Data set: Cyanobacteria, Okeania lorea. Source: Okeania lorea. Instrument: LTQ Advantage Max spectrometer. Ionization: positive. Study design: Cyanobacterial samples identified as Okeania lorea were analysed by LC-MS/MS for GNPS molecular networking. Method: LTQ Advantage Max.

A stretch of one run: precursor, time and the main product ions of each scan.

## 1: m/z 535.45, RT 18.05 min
517.4581 / 100;
477.4496 / 81;
475.3446 / 48;
494.2562 / 30;
499.2952 / 29;
507.4090 / 28;
489.7149 / 24;
490.8198 / 24;
463.0011 / 21;
462.0505 / 20;
422.3884 / 19;
503.2259 / 17;
333.2756 / 17;
508.0960 / 16;
468.0130 / 16;
497.4501 / 16;
473.7102 / 15;
343.3947 / 15;
488.8285 / 15;
289.3320 / 15;
449.7701 / 15;
512.0632 / 14

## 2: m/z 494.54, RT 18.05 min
471.0632 / 100;
477.4413 / 76;
468.6852 / 66;
489.1506 / 65;
476.5608 / 61;
488.2824 / 51;
465.0113 / 37;
466.4797 / 34;
421.8300 / 34;
421.0936 / 32;
487.5643 / 30;
423.5029 / 28;
409.2670 / 24;
381.2397 / 24;
435.3535 / 23;
341.3970 / 22;
438.8849 / 21;
426.9637 / 21;
448.1682 / 19;
486.2991 / 18;
431.2816 / 18;
485.3426 / 17

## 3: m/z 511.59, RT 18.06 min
493.3108 / 100;
494.3240 / 40;
463.4414 / 33;
481.8521 / 18;
452.0689 / 18;
453.0774 / 16;
475.0058 / 15;
426.5084 / 13;
352.1843 / 13;
380.9864 / 12;
327.3604 / 12;
485.8648 / 10;
451.1523 / 10;
483.0898 / 10;
425.5086 / 8;
465.3492 / 8;
498.7866 / 7;
508.4685 / 7;
355.2503 / 7;
438.4984 / 7;
393.3021 / 7;
497.4189 / 6

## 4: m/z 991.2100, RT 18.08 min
958.5516 / 100;
844.6246 / 95;
959.6617 / 47;
926.7184 / 40;
973.6011 / 34;
845.5312 / 32;
864.3521 / 31;
972.5134 / 27;
930.4250 / 23;
955.5455 / 20;
708.3506 / 19;
677.4825 / 18;
917.8254 / 17;
946.6970 / 16;
872.1029 / 15;
893.5847 / 15;
653.2123 / 15;
711.4034 / 14;
894.4871 / 14;
701.1060 / 13;
838.6150 / 13;
961.2953 / 13

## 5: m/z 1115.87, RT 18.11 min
969.8419 / 100;
970.8688 / 44;
1002.8074 / 26;
1003.8140 / 12;
988.7009 / 4;
1002.1537 / 4;
968.3668 / 3;
987.6500 / 3;
1011.8871 / 3;
856.7692 / 2

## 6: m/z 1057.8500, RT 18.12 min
911.8601 / 100;
912.7526 / 43;
911.2402 / 20;
944.6122 / 17;
945.7828 / 6;
798.7142 / 3;
910.1251 / 3;
1025.7535 / 3

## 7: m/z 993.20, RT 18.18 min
847.7433 / 100;
822.7151 / 49;
865.6278 / 46;
961.0356 / 35;
935.6432 / 23;
823.9830 / 22;
974.5907 / 22;
962.9794 / 20;
947.4965 / 16;
917.5784 / 16;
962.0260 / 16;
866.4086 / 13;
932.7789 / 13;
837.5801 / 13;
975.5602 / 12;
960.1837 / 12;
534.9631 / 12;
955.5677 / 11;
956.5432 / 11;
764.4872 / 10;
957.2711 / 9;
928.7776 / 8

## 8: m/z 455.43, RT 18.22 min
437.2051 / 100;
420.2386 / 57;
438.2715 / 26;
419.3584 / 18;
326.0922 / 15;
410.2314 / 12;
382.3720 / 10;
146.9621 / 9;
409.0496 / 7;
427.3989 / 6;
381.4478 / 6;
383.4570 / 5;
273.1567 / 4;
129.9655 / 3;
426.3308 / 3;
290.7033 / 3;
392.1497 / 3;
171.0250 / 2

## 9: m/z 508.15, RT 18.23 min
434.3720 / 100;
480.2029 / 14;
462.0910 / 12;
489.4941 / 12;
435.4263 / 8;
490.5436 / 6;
484.8232 / 5;
471.4151 / 5;
406.2594 / 4;
475.0666 / 4;
481.4795 / 4;
382.7423 / 4;
448.4154 / 4;
342.2109 / 4;
476.4327 / 4;
154.8736 / 3;
369.2099 / 3;
464.4864 / 3;
439.6790 / 3;
243.1295 / 3;
438.9455 / 3;
499.0015 / 3

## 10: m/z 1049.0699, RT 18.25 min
902.5549 / 100;
903.6477 / 44;
901.6925 / 17;
1016.5238 / 14;
921.5671 / 8;
1011.9740 / 7;
1017.3940 / 5;
1030.6709 / 5;
1003.7943 / 4;
1018.0873 / 3;
1031.9894 / 3;
990.4352 / 3;
985.8268 / 3;
1019.6039 / 3;
887.7321 / 3;
1038.9498 / 3;
993.8888 / 3;
758.4885 / 3;
877.1210 / 3;
923.0243 / 3;
1025.1726 / 2;
838.8536 / 2

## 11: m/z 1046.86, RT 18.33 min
899.7861 / 100;
900.8287 / 58;
1014.6887 / 32;
1013.3954 / 29;
1027.3280 / 29;
901.6929 / 24;
1015.7106 / 23;
989.9407 / 23;
995.6943 / 19;
981.9374 / 18;
973.8502 / 13;
897.6185 / 13;
898.5774 / 12;
785.5598 / 10;
971.9727 / 10;
917.3693 / 10;
1028.4324 / 8;
662.2285 / 8;
968.2742 / 8;
949.2045 / 8;
699.6835 / 8;
919.8097 / 8

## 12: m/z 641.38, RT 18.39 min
623.2671 / 100;
554.3102 / 28;
624.3062 / 18;
597.4008 / 14;
537.3840 / 12;
581.4087 / 11;
622.5969 / 9;
555.5061 / 9;
605.3051 / 8;
536.4410 / 6;
579.3163 / 6;
519.4550 / 5;
598.4839 / 5;
501.3388 / 4;
582.4485 / 4;
580.5739 / 3;
606.3055 / 3;
520.3838 / 3;
595.2555 / 2

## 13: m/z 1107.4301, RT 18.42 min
960.6366 / 100;
961.6077 / 52;
959.7460 / 17;
1074.9585 / 15;
1074.1582 / 9;
979.6211 / 8;
938.7672 / 7;
1088.6920 / 7;
936.7412 / 5;
980.9163 / 4;
1077.1989 / 4;
1061.4966 / 4;
1064.8456 / 3;
1089.5040 / 3;
1079.1747 / 2;
1078.1046 / 2;
1010.5031 / 2;
1046.6217 / 2;
1025.3557 / 2;
896.4800 / 2

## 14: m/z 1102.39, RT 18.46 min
955.8607 / 100;
956.8087 / 40;
1029.6918 / 29;
1030.7885 / 14;
1045.7639 / 12;
1046.7212 / 7;
1084.6499 / 6;
1083.7421 / 6;
985.5687 / 5;
957.5901 / 4;
1070.1177 / 3;
1069.3737 / 3;
1034.7095 / 3;
953.7980 / 3;
1043.6735 / 2;
924.7262 / 2;
974.4923 / 2;
1055.7789 / 2

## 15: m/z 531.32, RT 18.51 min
458.1685 / 100;
487.4539 / 47;
471.2245 / 26;
457.2592 / 19;
395.9916 / 18;
485.3067 / 18;
444.8030 / 17;
449.1722 / 17;
512.7075 / 16;
459.4153 / 15;
389.7658 / 13;
499.3116 / 12;
409.0959 / 12;
473.1638 / 12;
475.4338 / 10;
483.3282 / 9;
520.4374 / 9;
488.7176 / 9;
479.4355 / 9;
451.3642 / 9;
434.5116 / 8;
342.9221 / 8

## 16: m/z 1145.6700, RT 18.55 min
999.8403 / 100;
998.9213 / 21;
1000.8107 / 14;
1017.6313 / 6;
861.7166 / 6;
1018.6100 / 4;
1113.0186 / 4;
1114.6821 / 3;
997.6779 / 3;
1098.7520 / 2

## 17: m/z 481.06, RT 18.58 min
408.7667 / 100;
335.2553 / 67;
465.1733 / 51;
452.6647 / 50;
457.5106 / 50;
464.2424 / 48;
318.8373 / 48;
335.9325 / 47;
369.0304 / 44;
373.4408 / 41;
425.9844 / 38;
355.3021 / 37;
417.4544 / 36;
463.5446 / 36;
354.2849 / 35;
300.3166 / 35;
466.2217 / 31;
276.3448 / 31;
200.1337 / 30;
297.0511 / 30;
462.8016 / 28;
438.3455 / 28

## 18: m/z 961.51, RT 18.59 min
929.2358 / 100;
928.2351 / 78;
943.8092 / 73;
942.9431 / 63;
942.2313 / 58;
930.3751 / 57;
926.5867 / 53;
947.1154 / 41;
891.6006 / 36;
845.8997 / 33;
648.5232 / 32;
748.9965 / 32;
665.5643 / 29;
833.1443 / 29;
864.4730 / 28;
579.5196 / 25;
897.7058 / 25;
944.6702 / 25;
815.8715 / 24;
889.2035 / 23;
751.5216 / 20;
764.9490 / 20

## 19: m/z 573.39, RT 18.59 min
500.0992 / 100;
500.8698 / 10;
491.4429 / 7;
411.1977 / 6;
484.1285 / 4

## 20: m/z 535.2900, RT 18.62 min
518.6879 / 100;
462.1992 / 86;
504.0784 / 78;
517.4673 / 69;
508.4366 / 52;
519.4646 / 45;
507.3444 / 45;
462.8083 / 43;
504.8328 / 41;
315.8235 / 40;
503.2400 / 37;
439.0625 / 35;
458.4713 / 35;
475.1953 / 33;
495.8363 / 33;
456.3589 / 32;
497.1290 / 30;
368.0345 / 29;
477.4630 / 29;
379.4007 / 27;
491.5929 / 26;
423.3712 / 25

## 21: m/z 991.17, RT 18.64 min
959.7439 / 100;
849.3378 / 71;
960.9203 / 55;
958.5948 / 51;
863.3645 / 41;
844.7216 / 38;
794.6262 / 37;
903.5458 / 32;
973.8425 / 31;
603.3663 / 31;
764.5663 / 30;
909.5432 / 30;
593.4443 / 29;
830.9972 / 28;
632.3440 / 27;
949.2438 / 27;
899.9436 / 27;
856.3138 / 25;
939.3922 / 25;
796.8718 / 23;
972.2148 / 22;
867.4017 / 22

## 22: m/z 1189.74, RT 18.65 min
1061.7731 / 100;
1062.7078 / 34;
1061.0201 / 31;
1042.7401 / 27;
1043.8866 / 11;
915.7966 / 6;
1041.8546 / 5;
1063.8152 / 3;
916.8049 / 2;
1125.0541 / 2

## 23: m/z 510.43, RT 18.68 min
493.3522 / 100;
492.4999 / 51;
463.1210 / 32;
482.2803 / 31;
494.3495 / 29;
480.2509 / 24;
478.3819 / 23;
333.3828 / 23;
483.4528 / 19;
417.4618 / 16;
338.3076 / 15;
499.3470 / 14;
219.2349 / 14;
322.7106 / 12;
282.9828 / 12;
326.4028 / 12;
473.0248 / 12;
469.4413 / 10;
450.4471 / 9;
463.7363 / 9;
206.9142 / 8;
451.4940 / 8

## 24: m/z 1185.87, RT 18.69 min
1058.7202 / 100;
1057.9493 / 56;
1039.9209 / 43;
1059.8291 / 30;
1122.8145 / 23;
1040.8409 / 23;
1039.2888 / 13;
1056.9917 / 12;
912.7222 / 6

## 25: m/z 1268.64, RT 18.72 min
1209.9224 / 100;
1210.8267 / 72;
1231.7629 / 10;
1209.2620 / 9;
1232.7224 / 5;
1207.8151 / 2

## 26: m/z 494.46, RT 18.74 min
420.8924 / 100;
488.7258 / 46;
470.2214 / 43;
462.5105 / 39;
488.1154 / 33;
479.5375 / 32;
480.2004 / 31;
405.1654 / 31;
451.2689 / 31;
476.9724 / 30;
402.2660 / 26;
448.1445 / 26;
438.4121 / 26;
391.2882 / 26;
476.0132 / 25;
468.8324 / 25;
465.3401 / 23;
422.1720 / 23;
380.3849 / 20;
431.5017 / 18;
487.2144 / 18;
464.3707 / 17

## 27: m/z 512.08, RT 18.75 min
493.4015 / 100;
463.3633 / 46;
494.3779 / 24;
451.4501 / 21;
498.5488 / 13;
438.3543 / 12;
469.3053 / 11;
369.3833 / 11;
436.5249 / 11;
437.4950 / 10;
411.5054 / 10;
482.3256 / 9;
304.1810 / 8;
510.3188 / 8;
497.7712 / 8;
475.2304 / 7;
467.4446 / 7;
483.6852 / 6;
342.6873 / 6;
472.7345 / 6;
366.2656 / 5;
254.8277 / 5

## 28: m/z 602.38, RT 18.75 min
529.1776 / 100;
528.5215 / 27;
513.1151 / 8;
530.0908 / 6;
569.7593 / 6;
520.1715 / 6;
570.5162 / 5;
424.3042 / 5;
583.5839 / 2;
440.2997 / 2;
584.8075 / 2;
497.1421 / 2;
586.1230 / 2

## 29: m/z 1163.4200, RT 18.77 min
1016.8109 / 100;
1132.8728 / 45;
1016.1417 / 41;
1127.2307 / 24;
1092.6721 / 22;
1131.7533 / 18;
1017.8163 / 18;
1118.7452 / 15;
1119.8645 / 14;
1106.8535 / 14;
968.9526 / 14;
1134.9475 / 13;
875.5927 / 13;
1130.8243 / 12;
1035.1847 / 12;
1145.3309 / 12;
1049.4608 / 11;
1100.9647 / 10;
979.7073 / 10;
1144.5125 / 10;
1088.6780 / 9;
1133.7688 / 9

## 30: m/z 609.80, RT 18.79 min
536.4033 / 100;
591.3447 / 81;
565.4391 / 53;
549.4150 / 51;
533.4472 / 43;
592.3922 / 35;
531.3657 / 34;
537.3236 / 32;
566.3822 / 26;
532.6299 / 24;
550.3501 / 21;
563.3451 / 17;
534.3872 / 16;
564.3713 / 9;
577.5237 / 7;
476.3502 / 7;
593.6269 / 4;
544.7627 / 3;
477.5509 / 3;
520.4890 / 3;
492.4849 / 3;
600.5094 / 2

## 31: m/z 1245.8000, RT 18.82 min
1118.7244 / 100;
1119.7529 / 26;
1099.8036 / 18;
1100.7130 / 8;
1099.1858 / 7;
1180.8756 / 7;
972.8741 / 7;
1181.9397 / 4;
1187.9858 / 2;
973.8508 / 2

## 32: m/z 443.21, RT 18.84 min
383.0464 / 100;
428.3784 / 48;
414.3991 / 29;
429.3661 / 25;
323.2590 / 22;
427.2948 / 22;
415.4218 / 15;
381.1970 / 11;
355.0156 / 11;
416.0379 / 10;
383.7164 / 10;
413.2658 / 9;
431.4240 / 7;
425.3861 / 7;
419.3989 / 6;
214.9862 / 5;
310.1910 / 5;
362.6554 / 5;
423.4752 / 4;
424.4225 / 4;
411.2560 / 4;
396.9978 / 4

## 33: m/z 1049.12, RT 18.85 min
1017.5962 / 100;
1016.6814 / 90;
1031.8885 / 56;
1019.0056 / 36;
837.3853 / 36;
985.3629 / 36;
632.1476 / 36;
988.4396 / 32;
1030.6647 / 29;
750.7798 / 24;
984.6335 / 22;
854.9337 / 21;
921.6115 / 20;
550.9424 / 19;
855.8844 / 17;
1011.6763 / 16;
616.4186 / 15;
1004.3949 / 15;
911.5016 / 15;
940.4230 / 14;
947.7728 / 14;
604.2653 / 13

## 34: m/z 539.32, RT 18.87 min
466.5030 / 100;
521.7362 / 81;
520.7886 / 51;
378.3081 / 51;
490.0202 / 48;
481.2793 / 43;
477.5394 / 34;
480.2463 / 33;
492.9726 / 33;
506.8088 / 32;
410.4053 / 32;
527.1432 / 31;
473.3202 / 30;
462.2210 / 28;
316.3143 / 28;
166.9554 / 24;
510.3143 / 23;
479.5549 / 23;
367.3792 / 23;
475.9368 / 23;
455.2946 / 23;
485.2726 / 21

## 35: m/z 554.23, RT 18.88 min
480.3264 / 100;
481.3528 / 43;
536.4679 / 34;
521.5859 / 33;
535.8583 / 33;
537.5410 / 30;
507.5152 / 27;
535.0782 / 26;
289.1424 / 20;
524.3250 / 20;
489.4316 / 13;
493.4703 / 12;
475.4293 / 12;
523.0829 / 12;
510.4190 / 12;
474.3390 / 11;
490.3325 / 11;
544.6660 / 11;
540.2687 / 9;
511.5524 / 9;
324.2665 / 8;
278.3500 / 8

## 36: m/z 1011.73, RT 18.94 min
865.7587 / 100;
914.6779 / 22;
866.8163 / 17;
979.7572 / 10;
978.9218 / 3;
993.6172 / 2;
980.8617 / 2

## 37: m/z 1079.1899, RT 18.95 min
1047.7075 / 100;
933.6484 / 84;
951.7994 / 47;
952.8138 / 38;
1020.4646 / 33;
850.4266 / 31;
1032.8295 / 30;
940.4829 / 28;
1046.7245 / 27;
1060.6940 / 26;
1018.9409 / 25;
844.6335 / 24;
951.0703 / 23;
1038.9519 / 22;
610.6309 / 20;
938.8433 / 18;
1014.3679 / 18;
1024.7268 / 18;
544.9513 / 18;
1029.5277 / 18;
1021.3323 / 17;
1035.6226 / 16

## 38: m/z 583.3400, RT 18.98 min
510.1312 / 100;
509.1581 / 80;
565.3142 / 13;
566.2100 / 10;
551.9102 / 6;
572.4175 / 5;
574.4414 / 5;
511.2243 / 5;
566.8805 / 5;
562.9816 / 4;
545.4200 / 4;
519.7246 / 4;
550.9443 / 4;
372.0392 / 3;
477.1234 / 3;
495.5957 / 3;
515.5975 / 3;
492.2931 / 3;
530.1432 / 3;
525.3162 / 3;
303.1539 / 3;
483.4003 / 3

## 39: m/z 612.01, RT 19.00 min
538.4563 / 100;
539.4199 / 23;
595.4316 / 21;
567.4435 / 19;
593.4309 / 16;
552.5034 / 15;
537.7158 / 7;
522.4681 / 7;
533.4517 / 7;
594.4266 / 7;
596.4131 / 7;
551.6904 / 6;
536.5068 / 5;
553.5356 / 5;
565.3484 / 4;
566.4492 / 4;
568.5816 / 4;
523.4172 / 4;
535.5034 / 4;
532.3551 / 3;
579.3075 / 3;
531.5083 / 2

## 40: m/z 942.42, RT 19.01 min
814.6727 / 100;
923.6335 / 63;
910.3550 / 60;
909.5201 / 57;
877.6646 / 38;
897.7380 / 28;
906.5685 / 19;
796.5911 / 18;
845.6501 / 18;
493.2192 / 17;
911.3986 / 16;
919.2030 / 16;
894.5533 / 14;
772.5413 / 14;
813.4059 / 13;
795.7458 / 13;
815.4573 / 12;
872.7238 / 9;
614.0766 / 9;
831.5892 / 8;
812.5328 / 8;
717.7572 / 8

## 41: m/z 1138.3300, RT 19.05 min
991.7354 / 100;
1106.7949 / 55;
1105.6519 / 50;
992.7592 / 35;
1119.7719 / 29;
1010.6898 / 26;
960.7649 / 18;
994.0198 / 18;
1120.7141 / 16;
1107.7740 / 16;
1091.2201 / 15;
996.0367 / 13;
1092.8434 / 13;
1013.7791 / 12;
1009.8542 / 11;
1094.6008 / 11;
1011.4562 / 10;
814.0789 / 9;
1077.9982 / 9;
1115.2667 / 9;
1034.7415 / 9;
1045.4630 / 9

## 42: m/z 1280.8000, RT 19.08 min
1133.5532 / 100;
1134.9163 / 24;
1134.2699 / 18;
1161.6074 / 8;
1219.9227 / 7;
1250.9208 / 7;
1261.7900 / 7;
1153.8385 / 6;
1241.4752 / 6;
1243.7264 / 5;
1023.2133 / 5;
1219.1106 / 5;
1221.8206 / 5;
1249.7764 / 5;
1211.2975 / 5;
1206.0226 / 5;
1251.9553 / 4;
1159.3151 / 4;
1205.2983 / 4;
1135.6643 / 4;
1200.3346 / 4;
1162.5150 / 4

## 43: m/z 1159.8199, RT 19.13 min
861.6332 / 100;
1013.7882 / 95;
1014.8689 / 43;
862.6515 / 34;
715.6853 / 11;
1141.7433 / 7;
716.6727 / 4;
1055.6508 / 2;
1031.6348 / 2;
1142.8192 / 2

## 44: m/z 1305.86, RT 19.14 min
1177.8218 / 100;
1158.8978 / 46;
1178.8352 / 41;
1246.8486 / 21;
1176.8759 / 18;
1159.9160 / 16;
1179.9329 / 8;
1031.8428 / 8;
1247.9045 / 7;
1245.8833 / 7;
1158.0352 / 7;
1188.7354 / 5;
1245.0596 / 4;
1187.7902 / 4;
1160.9127 / 4;
1032.8193 / 2

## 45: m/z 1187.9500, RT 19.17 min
1041.8658 / 100;
1042.8865 / 59;
1041.1995 / 14;
1060.6962 / 5;
1083.7811 / 4;
1061.8354 / 3;
1084.8590 / 3

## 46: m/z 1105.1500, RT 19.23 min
1044.8811 / 100;
1046.8950 / 63;
957.9203 / 56;
1072.0702 / 45;
957.1315 / 36;
1085.7418 / 33;
789.4794 / 20;
1045.9845 / 20;
1047.7358 / 19;
861.7968 / 15;
1073.0665 / 15;
613.7054 / 13;
1044.2244 / 12;
958.8324 / 12;
557.6280 / 10;
1074.1383 / 10;
1057.7103 / 10;
819.8400 / 10;
936.5114 / 9;
1007.5140 / 9;
790.5967 / 9;
879.5092 / 8

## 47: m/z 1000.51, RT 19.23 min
872.7795 / 100;
968.7716 / 53;
855.7212 / 49;
965.4480 / 41;
933.3883 / 32;
981.8939 / 30;
853.7666 / 29;
966.4559 / 27;
854.6925 / 27;
901.7415 / 17;
982.7001 / 16;
731.4654 / 16;
877.9955 / 10;
969.6876 / 10;
983.4639 / 10;
967.6584 / 9;
669.8561 / 9;
936.7119 / 9;
972.8568 / 9;
931.2437 / 9;
941.6792 / 8;
873.8258 / 8

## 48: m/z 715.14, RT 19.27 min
368.9179 / 100;
683.4455 / 16;
309.1513 / 10;
697.4565 / 8;
682.5067 / 6;
641.5734 / 5;
696.6045 / 4;
668.3707 / 4;
679.5001 / 4;
369.8434 / 4;
597.6412 / 3;
642.5131 / 3;
624.4700 / 3;
686.3177 / 3;
646.7490 / 2;
639.3641 / 2;
692.0768 / 2;
654.0746 / 2;
672.4171 / 2;
650.2988 / 2

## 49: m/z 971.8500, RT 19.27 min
824.8715 / 100;
824.2428 / 52;
825.7257 / 34;
843.6831 / 32;
844.6023 / 11;
842.8306 / 8;
826.7190 / 6;
866.6527 / 3;
823.2240 / 2

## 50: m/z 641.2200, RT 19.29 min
567.5007 / 100;
568.2747 / 32;
622.2623 / 24;
558.3910 / 19;
624.5277 / 13;
623.2416 / 11;
551.6064 / 10;
609.3660 / 7;
559.2119 / 6;
581.1880 / 6;
625.2941 / 6;
557.2514 / 5;
608.6788 / 5;
582.2409 / 5;
588.1177 / 3;
560.9817 / 3;
525.3832 / 3

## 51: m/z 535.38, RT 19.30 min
520.4020 / 100;
507.4865 / 56;
517.5264 / 46;
521.4512 / 37;
506.5156 / 32;
477.2019 / 31;
502.9534 / 21;
425.9955 / 18;
508.4635 / 17;
407.8889 / 14;
525.6890 / 12;
533.8531 / 11;
446.0413 / 11;
225.1909 / 11;
479.6666 / 10;
518.5177 / 10;
465.3913 / 9;
471.4966 / 8;
511.5963 / 8;
519.1809 / 8;
503.7592 / 8;
490.0569 / 7

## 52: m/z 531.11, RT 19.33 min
457.3008 / 100;
458.0441 / 51;
513.8945 / 31;
487.4942 / 14;
521.6364 / 11;
515.7355 / 10;
517.8323 / 9;
502.4700 / 8;
441.2276 / 8;
458.9955 / 7;
405.3065 / 7;
505.5146 / 6;
500.4500 / 6;
485.2102 / 6;
499.1684 / 6;
422.3659 / 5;
383.3065 / 5;
514.9413 / 5;
449.1004 / 5;
501.2624 / 5;
357.8242 / 5;
365.7629 / 5

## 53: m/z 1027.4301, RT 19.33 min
900.6860 / 100;
881.6620 / 84;
880.8615 / 52;
899.9561 / 22;
879.9481 / 10;
754.6611 / 9;
898.7296 / 4;
882.7548 / 3

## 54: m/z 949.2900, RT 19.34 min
917.7693 / 100;
916.8949 / 39;
918.8331 / 33;
886.0212 / 25;
475.4811 / 17;
507.3593 / 13;
924.2490 / 12;
418.4833 / 11;
845.4570 / 11;
659.5427 / 10;
931.3529 / 10;
927.7249 / 10;
565.0746 / 10;
898.5227 / 9;
708.4165 / 9;
919.5105 / 9;
531.6023 / 8;
692.7559 / 8;
888.7877 / 7;
391.3439 / 7;
900.7433 / 7;
933.3225 / 7

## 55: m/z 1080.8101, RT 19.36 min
953.7610 / 100;
954.7064 / 42;
953.0370 / 31;
951.8325 / 2;
1048.8102 / 2

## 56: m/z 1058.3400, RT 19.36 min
930.6877 / 100;
911.4747 / 82;
1025.6984 / 49;
1026.8075 / 39;
1011.4471 / 33;
931.5647 / 33;
1039.3804 / 27;
912.6674 / 24;
736.3367 / 21;
734.0460 / 20;
1024.6036 / 19;
759.8388 / 19;
1012.2769 / 18;
991.7271 / 18;
960.6346 / 18;
847.6315 / 18;
1023.6710 / 18;
1027.8781 / 16;
779.5674 / 16;
913.9637 / 16;
1013.6658 / 14;
872.5321 / 13

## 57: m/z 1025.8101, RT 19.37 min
879.7489 / 100;
897.6361 / 71;
880.8369 / 48;
898.7389 / 20;
896.5795 / 20;
921.7019 / 3

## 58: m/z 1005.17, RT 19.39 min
972.9003 / 100;
820.6699 / 87;
975.0076 / 70;
986.7252 / 49;
975.7408 / 48;
945.1385 / 44;
959.5690 / 35;
806.5056 / 34;
523.2993 / 33;
877.8364 / 29;
966.4275 / 23;
802.5554 / 23;
941.0216 / 22;
732.3198 / 19;
676.0890 / 19;
788.6643 / 18;
530.6683 / 17;
976.9735 / 15;
906.5298 / 14;
847.8862 / 14;
973.9562 / 13;
922.0294 / 13

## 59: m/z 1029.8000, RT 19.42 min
882.8597 / 100;
883.7606 / 32;
882.1633 / 28;
901.6161 / 6;
884.8231 / 6;
924.6735 / 4;
881.2150 / 3;
902.5300 / 3

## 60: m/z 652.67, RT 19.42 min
579.6714 / 100;
634.3085 / 38;
621.5104 / 33;
635.2866 / 27;
620.6404 / 19;
578.8610 / 18;
593.3897 / 18;
624.3135 / 16;
608.3445 / 15;
592.5139 / 15;
412.2136 / 13;
609.4209 / 11;
636.5206 / 9;
606.0029 / 7;
625.5360 / 7;
588.7288 / 6;
643.1205 / 6;
535.8944 / 6;
589.9586 / 5;
575.9574 / 5;
548.1462 / 4;
547.1482 / 4

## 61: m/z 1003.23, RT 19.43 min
984.7240 / 100;
856.8669 / 85;
786.8083 / 39;
820.6880 / 39;
970.6025 / 38;
923.6683 / 34;
692.7795 / 33;
972.3179 / 31;
969.6874 / 30;
599.3787 / 27;
973.9651 / 25;
975.5444 / 25;
956.3278 / 24;
856.1024 / 23;
719.7109 / 23;
669.8073 / 20;
704.6423 / 20;
961.0958 / 19;
428.3307 / 19;
971.5040 / 19;
952.3282 / 18;
972.9540 / 18

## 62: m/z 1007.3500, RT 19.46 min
975.7015 / 100;
976.6818 / 39;
974.6006 / 29;
977.7196 / 15;
943.9044 / 11;
978.8645 / 9;
990.5580 / 9;
649.6492 / 9;
781.6044 / 7;
937.5873 / 7;
526.2695 / 6;
821.7932 / 6;
1000.7540 / 6;
723.8485 / 6;
507.7823 / 5;
590.5050 / 5;
910.6931 / 5;
709.8198 / 5;
824.0581 / 5;
693.1467 / 5;
532.2310 / 5;
834.7494 / 5

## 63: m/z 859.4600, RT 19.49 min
827.5623 / 100;
795.3204 / 34;
826.7532 / 32;
794.3975 / 16;
667.2941 / 14;
731.2849 / 10;
763.0076 / 9;
840.4935 / 7;
761.0498 / 7;
699.4187 / 6;
762.1302 / 6;
809.5061 / 6;
635.4133 / 6;
668.2418 / 5;
808.5793 / 4;
825.7760 / 4;
828.6001 / 4;
540.0767 / 4;
745.4187 / 4;
766.4427 / 4;
363.0778 / 3;
841.2377 / 3
